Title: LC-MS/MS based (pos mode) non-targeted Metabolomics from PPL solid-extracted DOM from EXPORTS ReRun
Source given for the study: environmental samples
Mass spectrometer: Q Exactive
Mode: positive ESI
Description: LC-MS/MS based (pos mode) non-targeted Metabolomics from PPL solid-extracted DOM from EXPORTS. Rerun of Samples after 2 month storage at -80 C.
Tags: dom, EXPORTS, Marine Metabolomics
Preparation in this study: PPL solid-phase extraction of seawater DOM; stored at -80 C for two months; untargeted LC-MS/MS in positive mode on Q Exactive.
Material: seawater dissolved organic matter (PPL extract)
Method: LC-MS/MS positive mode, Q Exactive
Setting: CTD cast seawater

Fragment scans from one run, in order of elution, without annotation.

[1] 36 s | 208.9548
{62.012, 0.04}
{80.948, 0.88}
{82.945, 0.81}
{90.977, 0.09}
{140.056, 0.05}
{158.067, 0.35}
{168.051, 0.07}
{176.077, 0.19}
{180.960, 0.10}
{186.061, 0.83}
{204.072, 0.25}
{208.955, 1.00}

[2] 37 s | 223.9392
{68.983, 0.09}
{82.014, 0.06}
{86.993, 0.11}
{100.025, 0.08}
{105.004, 0.08}
{110.009, 0.11}
{128.019, 0.76}
{130.017, 0.11}
{146.030, 0.18}
{182.912, 0.05}
{182.958, 0.04}
{190.989, 0.08}
{200.923, 1.00}
{218.934, 0.70}
{218.984, 0.18}
{219.939, 0.03}
{223.939, 0.24}

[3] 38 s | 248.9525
{68.983, 0.06}
{70.980, 0.04}
{80.948, 0.24}
{82.945, 0.16}
{86.993, 0.06}
{96.922, 0.44}
{100.025, 0.03}
{110.009, 0.08}
{112.007, 0.07}
{128.019, 0.53}
{129.020, 0.04}
{130.017, 0.28}
{146.030, 0.11}
{148.027, 0.08}
{184.911, 0.06}
{201.924, 0.04}
{202.921, 1.00}
{220.931, 0.69}
{225.936, 0.41}
{238.942, 0.06}
{243.947, 0.18}

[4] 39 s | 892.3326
{80.948, 1.00}
{82.945, 0.34}
{96.922, 0.16}
{198.863, 0.04}
{222.101, 0.06}
{256.821, 0.03}
{290.785, 0.04}
{292.785, 0.16}
{294.782, 0.13}
{350.743, 0.06}
{352.740, 0.07}
{354.735, 0.04}

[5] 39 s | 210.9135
{56.040, 0.03}
{80.948, 0.07}
{82.945, 1.00}
{90.977, 0.05}
{160.063, 0.09}
{176.861, 0.03}
{178.074, 0.04}
{182.957, 0.16}
{188.059, 0.19}
{192.942, 0.06}
{206.069, 0.07}

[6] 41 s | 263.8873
{64.016, 1.00}
{80.948, 0.14}
{95.867, 0.04}
{166.136, 0.04}
{258.883, 0.04}

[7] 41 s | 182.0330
{58.954, 0.11}
{99.980, 0.22}
{117.991, 0.91}
{136.001, 1.00}
{141.006, 0.06}
{159.017, 0.12}

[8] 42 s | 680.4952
{80.948, 1.00}
{82.945, 0.34}
{96.922, 0.12}
{138.907, 0.04}
{196.865, 0.04}
{198.862, 0.04}
{234.827, 0.03}
{290.788, 0.04}
{292.785, 0.15}
{294.782, 0.10}
{352.741, 0.03}

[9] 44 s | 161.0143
{60.951, 0.12}
{72.081, 0.03}
{101.977, 0.24}
{119.988, 0.89}
{133.065, 0.04}
{137.998, 1.00}
{156.009, 0.07}
{161.014, 0.05}

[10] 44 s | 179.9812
{82.014, 0.34}
{100.025, 1.00}
{118.035, 0.46}
{156.965, 0.03}
{174.975, 0.05}
{179.981, 0.31}

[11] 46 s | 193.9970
{58.999, 0.04}
{74.097, 0.04}
{80.948, 0.04}
{82.014, 0.39}
{100.025, 1.00}
{118.035, 0.49}
{149.060, 0.03}
{156.965, 0.03}
{163.986, 0.04}
{170.981, 0.05}
{179.981, 0.37}
{181.997, 0.06}
{188.992, 0.13}

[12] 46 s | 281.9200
{64.016, 1.00}
{80.948, 0.08}
{82.945, 0.05}
{164.920, 0.06}
{196.046, 0.04}
{201.929, 0.07}
{212.969, 0.05}
{233.158, 0.05}
